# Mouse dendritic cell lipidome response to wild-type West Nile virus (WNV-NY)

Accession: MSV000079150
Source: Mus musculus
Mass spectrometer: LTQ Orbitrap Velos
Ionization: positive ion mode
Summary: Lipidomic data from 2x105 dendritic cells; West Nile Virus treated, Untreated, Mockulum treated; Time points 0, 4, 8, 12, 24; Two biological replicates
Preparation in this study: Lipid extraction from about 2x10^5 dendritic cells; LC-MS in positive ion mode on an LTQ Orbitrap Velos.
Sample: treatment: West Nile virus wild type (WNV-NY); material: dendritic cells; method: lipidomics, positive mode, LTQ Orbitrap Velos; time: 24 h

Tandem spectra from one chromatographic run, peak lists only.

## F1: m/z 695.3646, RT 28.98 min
311.290:100 686.537:71 678.282:69 684.073:51 415.947:22 561.175:21 619.552:19 300.119:18 407.421:18 445.251:18

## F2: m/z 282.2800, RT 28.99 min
265.255:100 247.250:52 264.285:13 246.255:6 198.188:4 170.165:3 163.144:3 156.148:3 184.192:3 212.211:2

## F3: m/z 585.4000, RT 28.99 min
220.179:100 219.176:78 221.182:38 311.297:4 163.113:3 164.117:3 133.087:3

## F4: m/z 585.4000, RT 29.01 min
220.155:100 219.169:84 221.154:43 568.471:11 512.327:4 567.458:3 511.430:3 456.229:2 455.173:2

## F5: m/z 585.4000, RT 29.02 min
220.129:100 219.136:82 221.115:39 568.452:8 512.178:3 567.547:3 456.297:2

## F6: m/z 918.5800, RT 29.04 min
638.330:100 639.325:80 637.308:58 901.582:13 582.549:9 311.198:6 281.344:6 283.242:5 583.302:5 280.197:3

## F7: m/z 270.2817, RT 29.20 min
158.121:100 215.126:72 216.129:33 252.225:14 197.199:10 253.261:7 198.213:6 234.288:5 177.105:4 195.232:4

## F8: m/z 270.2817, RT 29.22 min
158.125:100 215.164:63 216.156:32 252.258:11 197.212:10 198.185:6 195.147:5 234.239:4 214.231:3 177.177:2

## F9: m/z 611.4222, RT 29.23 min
499.244:100 555.307:19 443.180:14 356.074:7 355.073:3 285.011:3 286.012:2

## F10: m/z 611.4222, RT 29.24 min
555.398:100 356.129:13 499.304:10 355.118:9 538.231:6 482.278:5 556.205:3 594.478:3 593.643:2

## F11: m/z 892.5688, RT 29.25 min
581.248:100 637.311:42 525.183:17 256.266:13 283.266:6 393.090:5 284.268:3

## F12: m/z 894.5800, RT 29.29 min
639.366:100 638.347:82 637.400:22 640.338:3 877.678:3

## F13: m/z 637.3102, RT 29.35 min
581.248:100 525.184:33 637.311:18 393.089:15 337.026:6 469.121:3

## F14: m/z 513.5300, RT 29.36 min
257.289:100 258.261:57 256.306:55 258.894:3

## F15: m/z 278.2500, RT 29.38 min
261.216:100 243.246:34 222.242:5 182.199:5 123.053:5 163.111:4 208.222:4 131.071:3 179.158:2 161.153:2

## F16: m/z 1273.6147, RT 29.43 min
637.295:100 581.213:39 525.144:14 469.210:2

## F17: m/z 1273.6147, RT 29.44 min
637.339:100 581.276:36 525.272:13 581.928:3 469.184:2

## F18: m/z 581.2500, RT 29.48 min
581.248:100 525.185:47 393.090:16 337.027:7 526.188:7 469.122:5 239.049:2 394.093:1 147.118:1 295.112:1

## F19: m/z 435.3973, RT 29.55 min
171.159:100 418.390:69 154.080:40 417.410:6 400.401:4 419.002:3 435.402:2

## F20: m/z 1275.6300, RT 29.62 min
638.375:100 637.352:88 639.411:63 582.334:48 581.403:25 583.382:19 526.286:18 527.340:11 957.508:9 525.385:8

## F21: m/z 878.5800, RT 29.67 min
623.392:100 622.372:63 577.654:26 605.582:24 621.353:18 846.068:15 750.824:7 660.469:7 633.498:7 861.270:7

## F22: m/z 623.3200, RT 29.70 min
623.322:100 434.160:8 433.158:5 435.163:4 147.118:1 378.098:1 377.094:1 354.195:1 189.165:1 245.000:1

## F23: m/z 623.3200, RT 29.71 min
623.325:100 567.266:82 434.133:42 566.310:34 433.147:32 511.204:29 417.072:25 510.222:21 435.181:14 336.160:8

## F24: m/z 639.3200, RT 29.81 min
583.253:100 527.191:25 433.157:23 582.250:23 639.316:23 331.133:19 387.196:18 526.186:13 394.093:8 377.095:7

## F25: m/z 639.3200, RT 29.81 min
583.281:100 582.381:80 433.192:16 581.393:11 584.005:5 387.224:4 527.260:3 526.256:3

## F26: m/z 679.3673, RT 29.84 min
621.316:100 353.191:95 184.074:39 278.247:24 529.286:24 145.189:23 110.144:22 270.954:19

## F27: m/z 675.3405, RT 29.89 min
563.216:100 507.152:19 619.278:18

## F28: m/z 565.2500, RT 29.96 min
565.255:100 297.127:83 282.281:35 223.053:34 271.208:33 310.313:31 279.117:28 215.145:22 509.201:21 377.095:21

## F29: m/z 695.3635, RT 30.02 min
678.410:100 637.259:89 311.315:62 301.169:58 677.487:57 589.850:33 669.131:32 463.737:25 309.249:24 173.012:22

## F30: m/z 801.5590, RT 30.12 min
219.176:100 311.297:17 312.300:17 256.263:6 118.886:5 240.729:5 374.809:5 383.468:5 755.041:5 398.414:5

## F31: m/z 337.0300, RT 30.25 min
337.032:100 162.967:57 83.063:35 141.040:29 239.030:25 174.983:20 159.041:16 254.949:14 227.078:13 307.015:9

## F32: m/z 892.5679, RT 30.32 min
581.247:100 637.311:43 525.181:20 256.266:19 393.089:6 337.021:2

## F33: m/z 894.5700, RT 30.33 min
639.332:100 638.342:79 637.418:29 640.085:5 583.379:4

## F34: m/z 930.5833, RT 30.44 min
311.309:100 637.381:62 649.353:17 294.212:16 895.479:11 353.353:10 745.087:9 612.363:8 921.468:8 913.049:8

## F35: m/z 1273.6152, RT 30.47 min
637.340:100 581.244:40 525.221:14 469.239:2

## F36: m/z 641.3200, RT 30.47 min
585.259:100 584.256:36 529.195:26 528.193:21 641.322:17 396.098:10 395.094:9 527.190:6 397.100:5 339.032:5

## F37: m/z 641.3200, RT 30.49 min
585.248:100 584.271:49 583.259:10 529.302:3 528.185:2

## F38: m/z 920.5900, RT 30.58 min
639.349:100 638.365:88 637.347:29 583.257:4 582.360:3 640.198:2

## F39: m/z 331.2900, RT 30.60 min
313.256:100 174.979:11 253.098:5 275.041:3 223.242:2 314.227:2 295.268:2

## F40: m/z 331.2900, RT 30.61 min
313.273:100 174.993:13 252.999:4 255.056:3

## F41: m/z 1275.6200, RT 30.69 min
638.367:100 639.344:66 637.332:53 582.313:41 581.419:26 583.309:17 526.337:12 525.231:11 527.337:5 469.210:4

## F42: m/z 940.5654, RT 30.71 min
659.346:100 800.038:21 621.122:17 660.695:10 355.219:7

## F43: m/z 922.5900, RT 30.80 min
640.344:100 639.348:71 641.306:66 638.502:22 584.316:7 583.266:6 637.398:6 781.807:5 582.309:4 641.988:4

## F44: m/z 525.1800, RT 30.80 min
525.185:100 469.122:28 239.049:6 337.027:4 470.125:3 413.059:2 393.090:1 184.075:1 283.112:1 295.112:1

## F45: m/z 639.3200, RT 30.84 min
583.254:100 527.191:24 582.251:19 639.317:19 526.189:12 394.094:8 395.096:5 393.090:4 338.029:2 471.128:2

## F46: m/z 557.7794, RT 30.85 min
540.609:100 539.575:34 522.691:28 459.451:21 535.595:14 501.206:14 549.031:14 277.735:13 428.423:11 313.214:10

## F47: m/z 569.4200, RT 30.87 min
288.320:100 551.517:15 513.341:12 552.491:12 339.374:6 362.038:5 289.116:4 295.102:4 276.182:3 553.395:3

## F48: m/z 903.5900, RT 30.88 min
585.540:100 283.200:41 885.967:37 630.343:35 844.798:34 887.703:32 371.292:31 871.726:31 597.888:28 604.753:28

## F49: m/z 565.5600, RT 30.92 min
283.278:100 282.265:54 284.283:41 248.283:4 266.304:3 247.257:2

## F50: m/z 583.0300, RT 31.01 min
301.255:100 526.188:49 301.756:48 527.189:18 394.094:10 525.182:8 393.090:8 338.029:5 442.394:4 470.122:4

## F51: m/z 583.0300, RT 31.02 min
442.112:100 526.250:42 527.222:12 525.289:6

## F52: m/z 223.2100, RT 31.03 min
205.186:100 149.127:13 135.082:10 123.124:7 97.073:6 111.064:6 121.162:4 125.111:4 177.188:3 167.136:3

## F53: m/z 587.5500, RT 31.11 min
446.534:100 569.412:82 527.528:27 575.625:27 370.252:22 578.449:20 447.387:18 437.048:12 565.275:11 381.366:11

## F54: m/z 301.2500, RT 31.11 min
161.120:100 170.125:85

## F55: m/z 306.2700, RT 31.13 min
306.269:100 241.825:7 296.726:7 225.053:7 181.039:6 295.193:6 122.850:6

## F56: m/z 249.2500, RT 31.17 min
151.170:100 150.196:86 165.144:81 164.152:68 136.128:60 192.197:41 122.123:40 179.232:38 178.208:33 152.164:27

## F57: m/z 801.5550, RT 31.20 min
219.174:100 784.569:20 783.797:12 728.347:11 203.122:6 560.268:5 745.551:2

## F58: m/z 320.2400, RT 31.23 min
264.052:100 210.868:15 234.109:13 196.909:13 157.865:13 106.911:12 260.192:11

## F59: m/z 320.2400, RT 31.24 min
264.093:100 204.189:17 264.897:17 263.115:16 219.255:16 147.084:14 311.272:13 223.174:13 121.145:8 159.107:8

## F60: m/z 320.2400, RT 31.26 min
264.128:100 302.172:45 263.123:28 292.263:10 211.176:10 205.208:10 227.147:9 223.107:8 224.855:6 184.184:6

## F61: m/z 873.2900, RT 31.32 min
592.470:100 855.475:50 591.531:25 856.683:16 309.250:14 732.555:12 575.879:9 773.565:9 846.578:9 311.786:8

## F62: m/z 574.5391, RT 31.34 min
293.266:100 433.903:56 302.272:43 293.768:21 434.404:18 302.773:10 442.908:7 311.277:4 443.410:2

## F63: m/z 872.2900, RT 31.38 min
591.561:100 855.627:32 731.626:21 309.183:14 854.908:11 311.362:10 620.461:7 842.849:6 854.116:6 312.206:5

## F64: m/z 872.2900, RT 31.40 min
591.540:100 854.414:19 311.342:17 855.706:14 731.774:13 309.308:9 699.985:6 792.497:5 723.829:5 261.210:4

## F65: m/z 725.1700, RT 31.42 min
584.654:100 583.792:94 707.275:31 444.248:27 655.304:17 365.240:16 364.255:8 684.383:7 666.392:6 708.270:6

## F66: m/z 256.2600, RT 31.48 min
238.878:100 220.180:50 177.197:29 163.143:29 184.104:24 203.252:23 211.064:20 167.147:15 114.098:15 130.167:14

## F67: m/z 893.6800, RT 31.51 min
875.631:100 311.295:93 871.839:55 606.869:53 812.157:49 575.369:45 685.955:42 819.399:37 837.562:37 520.362:35

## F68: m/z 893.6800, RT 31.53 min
311.281:100 876.583:47 799.362:40 724.982:30 780.465:30 798.127:24 833.624:23 583.372:22 855.700:21 829.473:20

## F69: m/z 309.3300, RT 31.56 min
309.329:100 168.106:3 177.111:2 282.281:1

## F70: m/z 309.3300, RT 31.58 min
282.300:100 291.332:55 265.333:31 247.294:27 292.333:23 283.277:20 225.159:14 277.297:13 273.124:13 260.204:11

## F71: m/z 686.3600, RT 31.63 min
669.638:100 668.432:82 431.134:55 430.111:55 545.664:54 641.964:40 630.452:36 405.257:31 429.045:30 496.514:23

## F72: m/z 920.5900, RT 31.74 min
639.296:100 638.310:97 637.358:29 582.362:5 583.344:3 640.166:2

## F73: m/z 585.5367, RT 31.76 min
444.230:100 585.529:21 304.324:17 567.691:15 445.054:14 464.399:7 529.483:6 548.331:6 568.407:6 494.691:5

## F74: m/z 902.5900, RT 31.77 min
621.334:100 647.349:18 311.179:17 547.106:14 843.385:12 532.378:12 832.578:12 654.382:11 846.777:11 603.515:10

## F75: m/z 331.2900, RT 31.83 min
98.985:100 175.017:94 329.157:31 205.917:24 228.887:23 162.135:22 101.869:22

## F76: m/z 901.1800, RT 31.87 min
655.091:100 763.628:66 883.836:60 878.337:55 673.710:47 882.938:42 789.638:41 889.156:37 837.680:33 586.695:32

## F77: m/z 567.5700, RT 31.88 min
457.155:100 250.988:13 457.314:4 516.997:4 142.930:4 545.522:3 283.926:3 196.224:3 212.905:3 209.171:3

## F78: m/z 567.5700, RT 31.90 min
457.166:100 284.252:49 285.255:36 283.299:34 311.311:14 286.259:14 511.242:12 549.487:11 282.333:8 529.369:6

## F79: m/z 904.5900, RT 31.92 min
623.421:100 604.587:48 586.210:33 859.465:26 882.526:24 603.789:23 585.209:23 622.448:21 844.514:20 887.903:19

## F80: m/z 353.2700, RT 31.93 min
281.182:100 335.278:74 193.171:24 151.121:23 109.073:18 336.358:17 123.095:13 282.187:11 165.138:10 191.223:10

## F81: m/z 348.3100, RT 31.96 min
123.116:100 95.086:95 94.022:79 110.903:69 95.962:65

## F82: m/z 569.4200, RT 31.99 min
288.253:100 569.427:32 551.472:19 513.347:18 497.472:13 552.585:10 287.333:5 428.165:3 455.131:3 512.624:3

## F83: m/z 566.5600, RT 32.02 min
284.298:100 283.280:91 282.266:32 285.301:26 510.218:13 457.333:9 310.370:6 266.292:5 327.364:2 447.931:2

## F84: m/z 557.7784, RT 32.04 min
313.122:100 314.126:17 283.111:9 245.095:7 501.149:7 227.049:5 275.112:5 540.480:5 189.032:4 257.057:4

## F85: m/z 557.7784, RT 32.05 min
313.054:100 540.490:61 501.194:54 539.419:27 523.512:18 549.512:17 541.568:16 522.599:14 502.382:12 314.148:11

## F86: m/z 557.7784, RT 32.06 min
313.109:100 540.409:84 501.171:72 549.141:66 539.426:30 522.628:30 541.320:25 314.141:23 502.230:16 523.525:15

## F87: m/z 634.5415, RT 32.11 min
416.182:100 219.175:47 142.160:40 353.187:29 525.155:23 617.262:21 562.834:20 427.333:20 283.183:19 347.389:18

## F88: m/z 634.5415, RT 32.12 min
617.399:100 416.351:45 579.463:30 494.146:23 616.359:21 493.243:16 618.516:14 353.311:14 451.260:14 587.587:9

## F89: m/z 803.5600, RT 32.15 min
803.560:100 219.148:99 220.194:69 786.539:49 785.721:26 221.128:21 730.477:12 203.156:10 522.389:8 709.372:6

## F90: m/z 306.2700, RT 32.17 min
306.268:100 296.343:3 177.896:3 175.887:3 255.272:3 191.876:2 284.832:2 284.850:2

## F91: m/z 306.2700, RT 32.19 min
289.289:100 271.245:34 205.197:14 184.130:12 250.218:9 179.168:7 222.851:7 190.055:7 261.172:6 244.021:5

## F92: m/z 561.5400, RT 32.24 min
280.188:100 544.551:80 282.260:51 543.476:30 526.553:27 263.222:21 530.335:8 487.551:7 531.439:7 501.445:6

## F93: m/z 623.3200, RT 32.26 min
623.322:100 434.161:33 433.158:17 435.163:17 147.118:6 244.999:5 378.098:4 148.121:4 377.094:3 295.112:2

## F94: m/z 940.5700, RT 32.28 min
922.363:100 908.595:64 659.588:60 623.074:46 629.236:38 734.429:31 658.671:30 685.451:28 642.149:27 904.690:27

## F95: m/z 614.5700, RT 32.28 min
183.151:100 166.124:34 370.191:26 313.123:18 369.189:17 90.868:13 320.209:12 434.185:11 501.252:11 155.941:11

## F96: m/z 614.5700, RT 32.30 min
558.205:100 598.234:78 473.749:76 597.437:68 596.394:55 282.227:55 357.111:34 358.923:30 358.033:24 333.257:22

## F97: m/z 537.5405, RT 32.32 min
256.266:100 282.281:83 299.308:32 300.065:30 299.065:25 416.040:23 149.046:22 281.297:16 282.056:14 281.054:11

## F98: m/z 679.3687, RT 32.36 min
398.191:100 661.632:32 670.309:19 662.526:17 621.409:16 321.359:12 623.410:11 657.118:10 551.214:9 319.377:9

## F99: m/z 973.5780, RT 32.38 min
956.915:100 293.172:83 692.635:78 220.106:73 833.044:72 643.404:60 764.584:57 781.533:56 655.353:55 654.437:46

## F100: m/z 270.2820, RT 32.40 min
158.087:100 252.197:26 253.205:11 214.150:10 224.127:7 154.188:5 95.082:5 133.838:5 149.029:5 130.167:4
